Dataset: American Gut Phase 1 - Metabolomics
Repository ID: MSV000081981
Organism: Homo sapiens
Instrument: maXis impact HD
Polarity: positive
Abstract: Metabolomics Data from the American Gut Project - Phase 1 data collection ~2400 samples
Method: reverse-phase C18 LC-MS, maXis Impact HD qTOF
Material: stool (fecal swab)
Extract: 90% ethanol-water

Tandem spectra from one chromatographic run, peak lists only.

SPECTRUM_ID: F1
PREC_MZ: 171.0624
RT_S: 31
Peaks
95.0237 (10);
99.0372 (8);
109.0301 (15);
113.0592 (9);
115.0071 (11);
116.9628 (7);
122.0394 (10);
124.0787 (5);
125.9595 (11);
126.9885 (7);
141.0289 (9);
148.0115 (9);
152.0354 (8);
171.0636 (100)
//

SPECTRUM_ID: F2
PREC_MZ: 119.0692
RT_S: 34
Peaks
86.9975 (100);
90.0910 (57);
91.0202 (49);
95.0143 (69)
//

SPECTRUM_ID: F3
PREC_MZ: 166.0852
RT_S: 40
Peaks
84.9594 (17);
103.0368 (4);
107.0488 (5);
120.0145 (2);
120.0793 (100);
121.0819 (8);
125.0180 (3);
125.9846 (14);
131.0481 (5);
131.0710 (4);
148.0768 (3);
149.0055 (2);
160.0467 (3);
166.0851 (36)
//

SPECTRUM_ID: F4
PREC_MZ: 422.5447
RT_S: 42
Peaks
130.9993 (94);
149.0081 (41);
150.0520 (43);
164.9829 (35);
179.8664 (52);
225.0869 (43);
259.0531 (38);
267.0121 (39);
298.0933 (41);
329.0651 (34);
330.0440 (44);
358.8497 (41);
377.0171 (100);
377.1988 (35)
//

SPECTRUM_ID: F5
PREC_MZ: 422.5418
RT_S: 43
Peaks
81.0343 (50);
117.0921 (58);
131.0022 (100);
151.0960 (68);
169.0608 (68);
196.0340 (60);
259.9833 (54);
263.0395 (48);
307.7306 (72);
329.0602 (54);
332.0757 (46);
333.0790 (80);
376.6992 (54);
405.0972 (50)
//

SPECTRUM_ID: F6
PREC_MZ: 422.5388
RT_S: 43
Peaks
130.9996 (78);
149.0143 (69);
167.0240 (75);
243.9357 (63);
292.9939 (61);
299.9445 (59);
308.9917 (100);
312.0292 (88);
329.0691 (71);
364.9907 (59);
370.0416 (65);
375.0480 (63);
376.7389 (67);
378.0230 (65)
//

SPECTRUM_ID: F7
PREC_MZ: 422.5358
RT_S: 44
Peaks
83.9809 (36);
99.0415 (34);
145.0142 (34);
149.0094 (100);
170.0791 (27);
185.0962 (27);
290.9260 (38);
293.0079 (36);
300.9956 (29);
310.1041 (34);
331.0659 (34);
351.0970 (49);
357.0948 (51);
377.0109 (85)
//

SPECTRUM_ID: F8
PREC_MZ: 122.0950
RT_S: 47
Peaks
109.9278 (6);
113.9632 (13);
122.0965 (100)
//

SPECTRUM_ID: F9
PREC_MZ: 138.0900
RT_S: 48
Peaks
96.0418 (6);
109.9426 (5);
111.0826 (11);
118.9388 (6);
122.0623 (7);
138.0904 (100)
//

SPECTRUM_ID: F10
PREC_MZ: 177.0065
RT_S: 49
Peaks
82.9801 (43);
90.0589 (33);
112.9923 (58);
114.0555 (26);
114.9796 (46);
119.0460 (25);
123.0508 (21);
130.9975 (76);
149.0095 (100);
159.0360 (25);
159.9471 (38);
167.0168 (22);
175.0489 (26);
177.0077 (42)
//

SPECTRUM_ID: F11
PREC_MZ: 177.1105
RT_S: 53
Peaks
102.9454 (7);
106.9890 (10);
112.0272 (39);
131.0023 (45);
132.0780 (8);
133.9655 (8);
140.0229 (8);
141.0288 (23);
142.0177 (11);
149.0109 (100);
149.0559 (7);
151.1840 (8);
165.0530 (11);
168.0273 (9)
//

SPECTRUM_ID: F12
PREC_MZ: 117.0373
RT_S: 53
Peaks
88.0719 (100);
113.0342 (86)
//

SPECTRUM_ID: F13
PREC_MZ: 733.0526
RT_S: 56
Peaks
115.0373 (35);
130.9999 (36);
149.0138 (47);
252.9097 (40);
323.2817 (32);
335.8449 (32);
590.3832 (30);
602.0283 (33);
622.0286 (89);
624.0316 (33);
635.5508 (30);
640.9779 (39);
644.0048 (100);
650.0062 (37)
//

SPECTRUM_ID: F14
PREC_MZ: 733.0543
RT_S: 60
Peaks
130.9986 (14);
191.9536 (14);
242.1026 (16);
285.8770 (15);
377.0203 (80);
526.9628 (14);
582.0238 (19);
602.0244 (19);
622.0358 (46);
623.0273 (23);
641.0037 (15);
641.5100 (14);
644.0197 (100);
683.9481 (14)
//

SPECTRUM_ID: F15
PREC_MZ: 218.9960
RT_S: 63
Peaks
100.0752 (4);
100.9298 (3);
114.0256 (4);
126.0463 (4);
128.9380 (4);
131.0013 (3);
171.0144 (5);
177.0067 (6);
191.0019 (9);
191.9987 (4);
200.0907 (4);
217.0669 (7);
217.1034 (100);
217.1655 (4)
//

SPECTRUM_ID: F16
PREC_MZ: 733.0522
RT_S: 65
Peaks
131.0001 (59);
149.0124 (40);
269.9336 (21);
361.3326 (23);
377.0169 (88);
378.0197 (22);
396.9540 (21);
413.9857 (28);
481.7938 (34);
621.8141 (29);
622.0363 (100);
623.0280 (29);
641.0026 (34);
644.0049 (83)
//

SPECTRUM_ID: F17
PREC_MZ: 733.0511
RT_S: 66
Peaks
130.9975 (13);
149.0166 (23);
150.0080 (13);
331.0944 (13);
377.0124 (50);
394.2907 (14);
529.4891 (18);
564.9985 (17);
592.0157 (15);
622.0293 (63);
622.5378 (14);
623.0250 (15);
644.0114 (100);
659.7208 (14)
//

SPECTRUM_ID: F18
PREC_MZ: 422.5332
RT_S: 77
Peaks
131.0008 (99);
149.0111 (54);
207.0330 (26);
249.0831 (27);
255.2279 (26);
300.0501 (21);
338.4141 (21);
340.1944 (24);
376.7421 (21);
376.7732 (28);
377.0161 (100);
378.2297 (22);
379.8938 (21);
403.0263 (21)
//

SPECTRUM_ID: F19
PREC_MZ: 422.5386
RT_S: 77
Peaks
112.9939 (22);
125.9903 (19);
130.9995 (56);
149.0126 (38);
185.9509 (23);
215.1271 (25);
248.9089 (26);
311.7999 (21);
312.0391 (21);
327.1013 (21);
331.1322 (20);
377.0152 (100);
386.0192 (22);
397.0248 (46)
//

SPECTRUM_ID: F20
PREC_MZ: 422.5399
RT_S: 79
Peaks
121.0195 (33);
125.9876 (33);
130.9986 (88);
248.9843 (40);
288.0119 (29);
289.9402 (44);
307.1400 (38);
316.8792 (36);
332.2310 (34);
376.3404 (42);
376.6727 (40);
377.0334 (100);
404.4645 (46);
413.9798 (30)
//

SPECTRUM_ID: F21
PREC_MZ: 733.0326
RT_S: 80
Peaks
113.1071 (15);
131.0005 (29);
355.9684 (18);
377.0102 (16);
383.0464 (15);
397.0260 (14);
398.4911 (16);
413.4559 (14);
475.9831 (16);
602.6716 (15);
622.0276 (55);
623.0265 (21);
640.9962 (16);
644.0089 (100)
//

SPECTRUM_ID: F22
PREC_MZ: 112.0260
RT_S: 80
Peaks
84.0145 (27);
90.0149 (15);
90.9455 (16);
93.0193 (29);
94.0191 (9);
99.0179 (55);
106.0308 (9);
108.9790 (5);
112.0270 (100)
//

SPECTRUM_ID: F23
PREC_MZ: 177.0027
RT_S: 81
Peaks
112.9895 (21);
117.0374 (12);
119.0473 (71);
131.0006 (100);
141.0813 (18);
142.9949 (23);
149.0114 (84);
154.9356 (16);
156.9893 (15);
158.0918 (13);
163.0303 (12);
167.0229 (47);
167.9737 (12)
//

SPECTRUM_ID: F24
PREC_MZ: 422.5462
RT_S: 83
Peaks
149.0051 (34);
197.9027 (34);
210.9606 (32);
215.0818 (35);
223.0604 (46);
227.1013 (33);
228.9813 (42);
275.9353 (35);
307.9984 (43);
313.0994 (44);
355.0016 (38);
373.3783 (33);
377.0221 (100);
378.9793 (42)
//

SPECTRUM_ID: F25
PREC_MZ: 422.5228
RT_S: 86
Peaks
99.0440 (19);
130.9991 (14);
133.0083 (13);
137.0106 (13);
149.0111 (16);
239.0219 (14);
285.0642 (14);
296.9273 (15);
330.0955 (14);
349.9701 (20);
377.0146 (100);
380.3942 (16);
386.0164 (15);
397.0322 (15)
//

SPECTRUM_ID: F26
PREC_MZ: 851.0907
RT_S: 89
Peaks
166.0683 (9);
190.0842 (11);
230.0783 (100);
232.0845 (9);
458.9098 (7);
583.3329 (11);
622.0247 (18);
644.0101 (15);
645.0034 (12);
659.9149 (8);
681.9703 (12);
710.9909 (9);
756.0406 (7);
840.9178 (7)
//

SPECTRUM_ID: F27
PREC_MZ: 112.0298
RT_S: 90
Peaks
75.0106 (9);
77.9971 (5);
79.9957 (5);
83.8791 (6);
85.0037 (6);
90.0128 (5);
93.0198 (29);
97.0246 (4);
98.0079 (5);
99.0168 (25);
103.0220 (6);
106.0271 (8);
112.0272 (100)
//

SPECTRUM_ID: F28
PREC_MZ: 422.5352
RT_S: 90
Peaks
112.9895 (25);
131.0021 (100);
149.0107 (62);
157.8976 (32);
214.1097 (25);
223.1151 (27);
243.9381 (22);
295.0641 (27);
330.0595 (34);
353.1254 (30);
373.2466 (29);
375.9874 (32);
377.0206 (76);
420.1773 (34)
//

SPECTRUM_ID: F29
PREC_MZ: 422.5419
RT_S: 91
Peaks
131.0021 (22);
140.9120 (30);
149.0128 (45);
191.0222 (22);
211.9124 (29);
243.9473 (27);
263.1651 (23);
269.9416 (21);
285.0133 (22);
295.0030 (22);
347.0486 (21);
357.1775 (23);
377.0139 (100);
420.1636 (28)
//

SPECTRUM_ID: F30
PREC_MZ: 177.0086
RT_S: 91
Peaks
88.9539 (13);
91.0523 (17);
98.9778 (17);
121.0683 (12);
131.0001 (100);
136.9245 (18);
148.9975 (16);
149.0140 (32);
155.0248 (11);
157.0315 (12);
159.9538 (31);
167.0216 (36);
167.0854 (27);
172.9513 (11)
//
